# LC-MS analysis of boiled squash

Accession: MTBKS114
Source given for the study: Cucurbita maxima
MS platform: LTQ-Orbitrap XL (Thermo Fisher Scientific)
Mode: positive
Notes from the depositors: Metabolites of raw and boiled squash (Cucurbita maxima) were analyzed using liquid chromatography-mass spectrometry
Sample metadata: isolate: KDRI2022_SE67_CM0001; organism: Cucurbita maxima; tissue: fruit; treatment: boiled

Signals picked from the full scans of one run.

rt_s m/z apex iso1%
422 222.061 7.6e4 -
423 492.192 4.5e5 -
423 471.208 3.5e5 -
423 187.108 2.5e5 -
423 104.107 2.2e5 -
423 230.096 1.9e5 -
423 178.071 1.3e5 -
423 558.241 1.3e5 -
423 337.160 1.1e5 -
423 130.096 1.1e5 -
423 276.119 8.7e4 -
425 263.124 5.7e5 -
425 339.092 5.3e5 -
425 217.118 5.3e5 -
425 191.048 5.3e5 -
425 107.070 5.2e5 -
425 137.081 5.0e5 -
425 299.134 4.7e5 13
425 607.208 4.0e5 -
425 220.118 4.0e5 -
425 226.082 3.9e5 -
425 152.057 3.4e5 -
425 303.155 3.3e5 -
425 384.150 3.3e5 -
425 649.220 3.0e5 -
425 592.245 2.9e5 -
425 364.065 2.6e5 -
425 162.076 2.5e5 -
425 224.078 2.4e5 -
425 238.103 2.2e5 -
425 160.097 2.2e5 -
425 251.069 2.1e5 -
425 248.059 2.0e5 -
425 300.129 2.0e5 -
425 360.140 1.9e5 -
425 200.139 1.9e5 -
425 418.134 1.9e5 -
425 192.050 1.8e5 -
425 389.192 1.7e5 -
425 144.040 1.5e5 -
425 265.092 1.4e5 -
425 298.140 1.3e5 -
425 337.089 1.3e5 -
425 475.166 1.2e5 -
425 333.063 1.1e5 -
425 167.093 1.0e5 -
425 290.135 9.5e4 -
425 266.069 8.5e4 -
425 231.097 7.7e4 -
425 340.124 7.6e4 -
425 119.070 6.6e4 -
425 407.166 6.0e4 -
425 367.171 5.9e4 -
426 141.018 5.1e5 -
426 144.102 5.1e5 -
426 613.159 5.0e5 17
426 148.097 4.2e5 -
426 148.060 3.9e5 -
426 275.124 3.7e5 -
426 101.060 3.3e5 -
426 349.135 3.2e5 -
426 686.250 2.7e5 -
426 263.087 2.2e5 -
426 233.113 1.8e5 -
426 636.085 1.8e5 -
426 245.113 1.5e5 -
426 310.149 1.1e5 -
426 472.202 9.5e4 -
426 123.055 8.7e4 -
426 652.080 8.4e4 -
426 472.124 7.5e4 -
426 468.146 6.6e4 -
426 369.044 6.3e4 -
426 614.769 6.1e4 -
428 280.139 3.7e5 13
428 190.121 1.1e5 -
428 457.229 8.8e4 -
428 191.116 7.1e4 -
429 416.212 3.0e5 -
429 456.171 1.9e5 -
429 638.172 1.6e5 -
429 448.167 1.5e5 -
429 606.218 1.3e5 -
429 328.160 1.1e5 -
429 646.176 1.0e5 -
429 655.154 8.3e4 -
430 576.207 2.0e5 -
430 119.083 1.5e5 -
430 812.261 1.4e5 27
430 298.150 1.2e5 -
430 128.071 8.4e4 -
430 622.255 7.3e4 -
430 342.139 7.3e4 -
430 354.176 6.1e4 -
432 235.175 1.0e5 -
432 309.101 8.1e4 -
432 202.017 6.0e4 -
433 179.048 3.1e5 -
433 282.155 9.3e4 -
435 922.259 3.1e5 41
435 963.957 1.5e5 97
435 600.092 7.6e4 -
436 346.047 2.5e5 9
436 218.102 1.1e5 -
436 916.365 7.1e4 49
438 211.019 1.2e5 -
439 235.176 1.0e5 -
439 308.069 6.9e4 -
441 154.002 1.7e5 -
442 322.969 1.5e5 9
442 176.128 6.6e4 -
444 381.079 2.0e5 -
444 189.087 1.9e5 -
444 290.080 8.5e4 -
444 237.018 6.0e4 -
446 1146.754 3.4e5 66
446 229.975 2.2e5 -
446 473.072 1.3e5 17
446 625.275 1.1e5 -
446 369.011 1.0e5 -
447 235.185 1.5e5 -
447 162.076 1.4e5 -
447 1118.723 8.3e4 -
447 378.044 8.0e4 -
449 436.342 1.6e5 -
449 388.181 1.5e5 -
451 314.144 3.0e5 13
451 339.050 1.7e5 12
451 324.129 7.1e4 -
452 342.176 9.8e4 -
454 229.155 2.5e5 9
454 593.272 6.3e4 -
456 369.187 1.3e5 -
456 251.069 1.2e5 8
459 145.050 4.7e5 -
459 100.112 7.2e4 -
466 150.058 5.9e5 -
468 204.992 2.3e5 5
470 256.139 1.5e5 10
470 239.112 1.4e5 8
472 145.050 4.7e5 -
472 256.129 2.9e5 -
472 235.176 1.3e5 -
473 102.128 1.5e5 -
477 220.020 7.1e4 -
478 284.170 3.6e5 -
478 133.032 1.7e5 -
483 337.160 1.0e5 14
485 274.092 2.4e5 11
485 294.012 8.7e4 -
486 814.988 1.1e5 33
486 178.993 1.0e5 -
488 610.211 7.5e4 36
490 204.134 4.7e5 9
491 335.019 6.8e4 -
494 133.032 2.5e5 -
494 235.184 1.9e5 -
494 152.054 1.4e5 -
494 346.055 1.2e5 10
494 104.053 7.7e4 -
496 235.174 1.1e5 -
498 235.185 1.1e5 -
504 158.003 4.8e5 5
504 753.066 7.7e4 36
506 469.354 6.2e4 -
508 141.018 1.1e5 -
509 177.039 5.5e5 7
509 176.032 6.2e4 -
513 158.003 5.2e5 -
513 189.980 6.8e4 -
514 141.959 1.1e5 -
516 144.982 9.7e4 -
516 204.027 7.9e4 -
516 182.985 7.7e4 -
523 397.056 7.5e4 -
523 235.187 7.0e4 19
533 162.076 4.4e5 -
535 540.612 3.6e5 100
535 238.092 3.3e5 8
535 147.029 2.4e5 -
535 129.018 1.4e5 -
535 157.013 9.7e4 -
536 438.980 2.4e5 13
536 308.021 1.5e5 20
536 601.046 1.0e5 17
536 906.930 9.2e4 -
536 407.043 6.3e4 -
538 215.016 4.5e5 6
538 212.008 1.2e5 16
538 445.975 9.2e4 40
538 437.973 7.4e4 -
541 256.081 3.6e5 11
543 133.032 1.0e5 -
543 906.429 9.9e4 -
544 262.998 4.0e5 7
544 236.998 9.6e4 -
544 172.153 8.8e4 -
546 175.090 1.6e5 -
549 287.980 1.7e5 -
551 235.177 1.2e5 -
553 184.058 6.0e4 -
556 116.071 2.6e5 -
558 202.126 3.3e5 -
558 206.102 8.0e4 -
558 188.092 7.9e4 -
562 235.175 1.2e5 -
566 150.077 1.5e5 6
567 158.003 4.7e5 -
572 286.149 1.3e5 8
572 176.032 6.1e4 -
574 158.003 5.2e5 -
574 132.004 1.1e5 -
574 814.988 9.6e4 32
574 269.123 8.1e4 -
574 753.066 6.0e4 -
576 189.123 8.9e4 -
578 204.027 8.8e4 -
583 145.050 3.8e5 -
583 137.132 8.0e4 10
585 146.118 3.5e5 5
585 102.091 1.9e5 -
586 146.092 2.5e5 -
588 235.176 1.2e5 -
590 177.039 1.8e5 -
592 356.119 3.8e5 -
592 133.031 3.4e5 -
592 339.092 1.8e5 -
592 384.150 7.4e4 -
593 286.150 5.9e5 9
593 136.062 5.6e5 -
593 169.036 5.1e5 -
593 655.154 4.8e5 -
593 314.181 4.2e5 10
593 646.176 4.1e5 -
593 488.143 2.1e5 -
593 275.124 1.5e5 -
593 963.958 1.2e5 114
593 107.070 1.2e5 -
593 263.087 9.7e4 -
593 189.087 8.1e4 -
593 376.146 7.3e4 -
595 251.070 5.8e5 7
595 664.116 5.8e5 16
595 182.081 5.2e5 -
595 191.122 4.8e5 -
595 179.049 3.9e5 -
595 269.123 3.8e5 11
595 349.135 3.5e5 -
595 316.160 3.3e5 11
595 604.202 2.8e5 -
595 238.074 2.4e5 -
595 332.562 2.0e5 29
595 303.155 1.7e5 -
595 151.058 1.7e5 -
595 176.092 1.6e5 -
595 233.113 1.4e5 -
595 299.134 1.4e5 -
595 245.113 1.3e5 -
595 364.065 1.1e5 -
595 446.169 1.1e5 -
595 168.066 1.1e5 -
595 137.081 1.1e5 -
595 290.080 9.0e4 -
595 218.102 8.9e4 -
595 282.155 7.6e4 -
595 916.365 6.7e4 -
595 152.071 6.0e4 -
596 278.123 5.5e5 -
596 219.134 4.2e5 -
596 224.078 2.7e5 -
596 500.118 1.6e5 -
596 101.060 6.7e4 -
598 147.029 4.4e5 8
598 312.111 9.8e4 -
598 360.140 7.1e4 -
599 129.018 4.2e5 -
599 157.013 3.0e5 -
599 402.088 1.6e5 10
599 631.008 1.4e5 20
599 346.124 1.2e5 -
599 235.038 1.1e5 -
599 621.053 9.5e4 25
599 139.003 8.5e4 -
599 437.973 8.1e4 -
599 599.058 6.5e4 24
601 274.092 5.8e5 12
601 438.980 3.9e5 11
601 308.021 3.3e5 19
601 385.061 2.8e5 13
601 601.046 2.3e5 18
601 407.043 1.7e5 9
601 404.035 1.5e5 25
601 445.975 1.3e5 42
601 261.097 1.2e5 -
601 500.048 6.6e4 -
603 130.050 4.4e5 -
603 279.107 2.7e5 10
603 906.429 1.3e5 83
603 212.008 1.1e5 14
603 210.056 8.4e4 -
605 342.176 8.8e4 16
605 337.160 7.9e4 -
606 287.980 1.3e5 -
608 254.077 7.6e4 -
609 322.077 1.0e5 14
613 145.050 3.8e5 -
613 378.060 7.0e4 -
614 120.066 1.0e5 -
616 256.129 4.7e5 10
616 323.145 2.4e5 13
616 184.058 2.2e5 6
616 144.066 8.8e4 -
617 239.112 4.1e5 8
617 256.139 3.8e5 7
617 200.032 1.7e5 -
617 162.079 1.4e5 17
617 291.118 7.8e4 -
619 217.118 7.1e4 -
619 277.068 6.3e4 -
621 162.081 6.4e4 -
625 130.047 9.3e4 -
629 158.003 4.9e5 -
629 235.176 7.1e4 -
630 304.139 3.0e5 14
630 164.074 8.3e4 -
630 221.059 8.1e4 -
630 130.047 6.1e4 -
632 123.055 5.6e5 -
637 369.187 9.5e4 11
637 324.129 8.7e4 -
638 284.170 2.9e5 12
638 256.139 2.8e5 9
638 261.094 6.1e4 -
640 239.112 2.4e5 -
645 123.053 6.4e4 -
646 235.185 1.8e5 6
646 206.066 1.3e5 -
646 378.044 8.7e4 -
648 176.055 1.1e5 -
650 188.092 2.5e5 6
650 206.102 2.5e5 9
651 133.515 9.2e4 -
651 264.048 7.6e4 -
653 319.071 1.7e5 13
653 393.090 8.9e4 -
653 816.985 7.9e4 32
653 813.219 7.4e4 26
653 236.969 6.4e4 -
656 130.053 1.7e5 -
656 130.046 7.6e4 -
656 814.988 6.9e4 34
658 235.186 9.7e4 -
659 235.187 7.9e4 -
661 426.160 9.6e4 16
661 338.144 6.6e4 -
662 469.354 7.0e4 30
664 314.144 5.6e5 13
664 1146.754 3.4e5 71
664 196.091 1.4e5 -
666 342.176 1.8e5 12
666 261.097 7.3e4 -
667 152.528 7.9e4 -
667 335.074 6.6e4 -
669 279.107 1.6e5 11
669 319.100 8.4e4 -
671 226.128 3.5e5 7
671 209.102 2.7e5 8
671 231.084 1.3e5 9
671 279.065 9.6e4 14
671 441.154 8.9e4 16
671 344.091 8.9e4 13
671 254.160 8.2e4 -
671 325.089 8.2e4 23
673 145.050 4.7e5 -
673 540.612 4.0e5 -
673 163.060 2.9e5 5
673 308.081 1.5e5 -
676 613.159 1.4e5 20
678 235.175 1.1e5 -
678 753.066 6.8e4 -
684 208.191 1.2e5 11
686 102.128 9.8e4 -
686 270.155 7.7e4 -
690 551.351 1.0e5 -
690 235.186 7.2e4 -
692 540.946 3.2e5 -
692 541.281 1.5e5 -
693 141.959 1.3e5 -
693 182.985 9.3e4 -
702 308.091 1.7e5 8
702 132.004 1.2e5 -
708 187.126 1.5e5 -
711 659.112 7.4e4 -
714 229.155 4.2e5 11
716 132.099 1.8e5 -
716 612.074 8.5e4 -
716 551.853 7.2e4 -
719 158.003 5.9e5 5
719 165.055 2.0e5 -
722 388.109 2.0e5 29
